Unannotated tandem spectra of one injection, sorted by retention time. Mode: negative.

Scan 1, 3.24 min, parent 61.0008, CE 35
```
60.992 1.000
```

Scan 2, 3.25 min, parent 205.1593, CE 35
```
56.995 0.075
59.984 0.016
166.054 0.043
177.029 0.006
189.128 0.008
205.159 1.000
```

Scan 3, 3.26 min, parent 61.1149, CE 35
```
60.992 1.000
```

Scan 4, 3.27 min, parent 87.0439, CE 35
```
55.789 0.027
67.252 0.028
68.138 0.029
71.408 0.031
77.429 0.036
87.044 1.000
```

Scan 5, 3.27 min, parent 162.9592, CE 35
```
56.995 1.000
61.987 0.052
121.051 0.269
122.967 0.375
136.051 0.050
140.977 0.309
162.959 0.087
```

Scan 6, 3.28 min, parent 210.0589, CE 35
```
63.961 0.136
64.969 0.149
80.964 0.043
92.049 0.088
124.990 0.130
141.001 0.776
156.012 0.568
210.059 1.000
```

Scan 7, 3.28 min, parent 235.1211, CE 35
```
87.055 0.018
177.091 0.325
190.099 0.021
207.139 0.030
216.103 0.015
217.087 0.041
217.110 0.049
218.095 0.139
220.098 0.053
220.146 0.027
235.121 1.000
```

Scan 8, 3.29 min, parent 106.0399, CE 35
```
59.995 0.011
64.018 0.113
65.013 0.135
79.029 0.006
106.040 1.000
```

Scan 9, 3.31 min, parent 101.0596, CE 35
```
56.995 0.244
58.029 0.099
60.992 0.161
61.987 0.099
65.884 0.048
74.993 0.067
101.060 1.000
```

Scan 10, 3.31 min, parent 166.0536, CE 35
```
79.956 0.470
80.964 0.038
166.054 1.000
```

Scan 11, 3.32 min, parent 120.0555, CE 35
```
59.936 0.027
60.081 0.022
61.987 0.064
65.003 0.026
79.029 0.047
79.956 0.040
80.948 0.022
120.056 1.000
```

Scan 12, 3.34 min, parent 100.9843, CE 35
```
56.995 1.000
57.033 0.207
58.029 0.618
60.992 0.574
66.009 0.214
66.931 0.178
```

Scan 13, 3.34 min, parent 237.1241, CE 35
```
123.044 0.006
124.157 0.006
150.128 0.014
193.086 0.007
193.134 0.070
237.124 1.000
```

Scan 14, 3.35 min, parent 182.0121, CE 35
```
75.993 0.069
78.918 0.055
79.956 0.084
141.965 0.051
149.986 1.000
155.036 0.056
182.012 0.438
```

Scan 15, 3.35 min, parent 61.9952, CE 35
```
60.992 0.006
61.987 1.000
61.995 0.337
```

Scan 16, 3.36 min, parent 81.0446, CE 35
```
64.018 0.050
65.013 0.179
81.045 1.000
```

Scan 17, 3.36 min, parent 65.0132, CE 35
```
64.006 0.020
64.969 0.018
64.978 0.006
65.013 1.000
```

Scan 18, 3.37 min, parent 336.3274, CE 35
```
50.973 0.019
58.029 0.051
60.079 0.018
124.990 0.037
151.944 0.018
172.215 0.021
194.955 0.019
231.276 0.020
254.907 0.029
274.881 0.042
318.887 0.031
326.909 0.020
336.328 1.000
```

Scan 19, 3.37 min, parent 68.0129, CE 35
```
50.002 0.352
61.026 0.015
65.997 0.033
68.013 1.000
```

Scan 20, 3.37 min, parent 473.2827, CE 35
```
104.048 0.007
131.915 0.008
138.043 0.007
168.792 0.006
180.035 0.007
205.159 0.073
215.213 0.007
226.998 0.008
305.235 0.007
457.253 0.043
458.260 0.009
473.283 1.000
```

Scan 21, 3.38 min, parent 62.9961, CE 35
```
62.996 1.000
```

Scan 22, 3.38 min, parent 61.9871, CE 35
```
60.992 0.007
61.987 1.000
61.995 0.350
```

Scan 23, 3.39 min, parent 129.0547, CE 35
```
58.029 0.376
85.028 0.501
85.065 0.501
117.158 0.373
129.055 1.000
```

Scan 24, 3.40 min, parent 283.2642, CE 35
```
283.264 1.000
```

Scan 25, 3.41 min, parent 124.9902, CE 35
```
96.959 1.000
124.990 0.457
```

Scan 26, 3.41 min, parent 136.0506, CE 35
```
52.071 0.454
63.961 0.634
65.013 0.791
65.998 0.745
69.990 0.462
80.964 0.475
93.045 1.000
96.032 0.514
114.032 0.492
136.051 0.884
```

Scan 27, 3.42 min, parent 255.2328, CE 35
```
255.233 1.000
```

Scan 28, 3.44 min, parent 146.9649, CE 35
```
61.987 1.000
```

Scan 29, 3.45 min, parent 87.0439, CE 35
```
50.124 0.020
51.903 0.026
53.650 0.020
60.410 0.022
60.459 0.023
70.908 0.041
79.593 0.021
87.044 1.000
```

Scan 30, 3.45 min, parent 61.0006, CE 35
```
60.992 1.000
```

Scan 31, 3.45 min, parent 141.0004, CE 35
```
63.961 0.566
74.993 1.000
93.033 0.176
97.925 0.100
114.009 0.103
141.001 0.580
```

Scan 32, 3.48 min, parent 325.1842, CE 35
```
57.011 0.013
61.987 0.021
87.022 0.015
105.083 0.013
183.011 0.167
184.019 0.022
325.185 1.000
```

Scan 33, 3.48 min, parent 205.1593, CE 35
```
56.995 0.075
59.984 0.019
72.968 0.006
79.956 0.006
166.054 0.043
189.128 0.008
205.159 1.000
```

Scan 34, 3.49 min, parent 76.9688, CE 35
```
59.966 0.040
59.984 0.064
76.969 1.000
```

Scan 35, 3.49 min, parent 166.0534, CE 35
```
79.956 0.475
80.964 0.035
166.054 1.000
```

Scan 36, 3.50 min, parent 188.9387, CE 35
```
56.995 0.791
59.984 0.142
83.049 0.058
112.015 0.037
147.067 0.048
162.066 0.039
162.959 0.043
188.939 1.000
```

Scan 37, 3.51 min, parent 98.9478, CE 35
```
57.033 0.006
59.035 0.006
62.028 0.006
68.082 0.006
71.097 0.006
82.953 0.019
98.948 1.000
```

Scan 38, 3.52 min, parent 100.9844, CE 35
```
56.995 0.892
57.033 0.350
58.029 0.676
60.992 1.000
61.987 0.382
73.028 0.284
74.993 0.378
84.950 0.369
94.022 0.291
```

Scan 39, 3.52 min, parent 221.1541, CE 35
```
50.976 0.007
56.995 0.013
59.984 0.009
71.049 0.007
71.069 0.008
74.090 0.006
123.901 0.007
164.083 0.009
177.092 0.010
196.959 0.005
207.138 0.015
218.878 0.024
221.154 1.000
```

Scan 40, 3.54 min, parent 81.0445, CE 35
```
64.018 0.049
65.013 0.182
81.045 1.000
```

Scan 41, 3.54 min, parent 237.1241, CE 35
```
91.914 0.006
92.881 0.006
105.076 0.006
127.829 0.006
150.128 0.007
151.094 0.005
178.095 0.007
193.134 0.067
195.067 0.007
226.265 0.010
237.124 1.000
```

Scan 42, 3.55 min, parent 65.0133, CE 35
```
64.006 0.024
64.969 0.017
64.989 0.006
65.013 1.000
```

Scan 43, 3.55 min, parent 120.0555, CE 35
```
57.079 0.020
61.987 0.042
65.013 0.033
71.049 0.022
71.065 0.022
79.029 0.041
79.956 0.064
83.946 0.020
92.024 0.021
103.919 0.031
105.032 0.027
110.119 0.022
120.056 1.000
```

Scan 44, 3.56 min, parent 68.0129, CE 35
```
50.002 0.292
51.441 0.016
53.556 0.018
57.337 0.015
62.187 0.016
63.183 0.016
65.997 0.041
68.013 1.000
```

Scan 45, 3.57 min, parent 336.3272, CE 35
```
58.029 0.042
58.965 0.016
59.013 0.015
76.056 0.017
102.857 0.016
129.831 0.016
129.935 0.016
129.940 0.017
194.092 0.015
220.072 0.016
249.185 0.016
254.906 0.028
274.881 0.024
336.328 1.000
```

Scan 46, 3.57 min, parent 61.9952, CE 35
```
60.992 0.006
61.987 1.000
61.995 0.331
```

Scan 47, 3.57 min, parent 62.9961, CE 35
```
62.996 1.000
```

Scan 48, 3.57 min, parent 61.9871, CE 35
```
61.987 1.000
61.995 0.316
```

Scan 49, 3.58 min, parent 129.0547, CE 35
```
53.064 0.557
54.966 0.491
59.013 0.883
65.013 0.595
74.880 0.652
74.913 0.678
97.915 0.514
129.055 1.000
```

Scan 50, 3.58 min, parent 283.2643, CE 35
```
283.264 1.000
```

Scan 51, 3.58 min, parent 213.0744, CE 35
```
63.961 0.098
64.969 0.198
65.969 0.015
66.965 0.010
92.049 0.028
93.053 0.028
136.043 0.025
137.046 0.017
141.001 0.038
142.004 0.048
146.097 0.008
147.100 0.070
148.112 0.013
149.116 0.115
156.012 0.016
157.015 0.017
213.078 1.000
```

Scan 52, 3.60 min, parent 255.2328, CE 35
```
255.233 1.000
```

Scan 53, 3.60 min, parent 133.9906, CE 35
```
65.013 0.044
80.964 1.000
107.024 0.053
133.991 0.227
```

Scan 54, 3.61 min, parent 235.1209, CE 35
```
177.091 0.297
190.099 0.022
207.139 0.033
216.103 0.016
217.087 0.036
217.110 0.062
218.095 0.125
220.098 0.045
220.147 0.028
235.121 1.000
```

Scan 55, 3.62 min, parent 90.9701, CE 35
```
50.002 0.599
59.966 0.146
64.018 0.110
65.013 0.082
65.091 0.042
74.990 0.915
75.961 0.141
90.970 1.000
```

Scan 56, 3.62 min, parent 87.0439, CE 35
```
65.883 0.020
68.722 0.022
70.195 0.022
74.769 0.023
79.085 0.020
87.044 1.000
```

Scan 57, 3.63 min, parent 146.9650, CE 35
```
61.987 1.000
```

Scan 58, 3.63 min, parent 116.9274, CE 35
```
59.013 0.011
71.049 0.014
73.028 0.025
90.009 0.016
99.925 0.201
116.927 1.000
```

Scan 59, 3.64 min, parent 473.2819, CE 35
```
80.105 0.007
205.159 0.073
226.995 0.006
457.251 0.034
473.283 1.000
```

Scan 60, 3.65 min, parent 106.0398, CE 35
```
55.005 0.015
59.995 0.017
61.031 0.013
64.018 0.118
65.013 0.144
68.920 0.011
93.004 0.012
106.040 1.000
```

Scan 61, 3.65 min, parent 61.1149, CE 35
```
60.992 1.000
```

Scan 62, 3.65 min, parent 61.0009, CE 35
```
60.992 1.000
```

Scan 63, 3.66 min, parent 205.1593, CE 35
```
56.995 0.065
59.984 0.015
61.987 0.006
72.969 0.006
166.054 0.041
189.128 0.008
205.159 1.000
```

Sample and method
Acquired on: Q Exactive
Material: marine particulate matter on filter
Method: HILIC negative mode DDA
Dose: 90 nM
Latitude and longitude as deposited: 48.15 N, 123.01 W
Time: 6 hours
Treatment: 13C7,15N-labelled homarine
Setting: Puget Sound seawater, 8 m depth, summer
Study: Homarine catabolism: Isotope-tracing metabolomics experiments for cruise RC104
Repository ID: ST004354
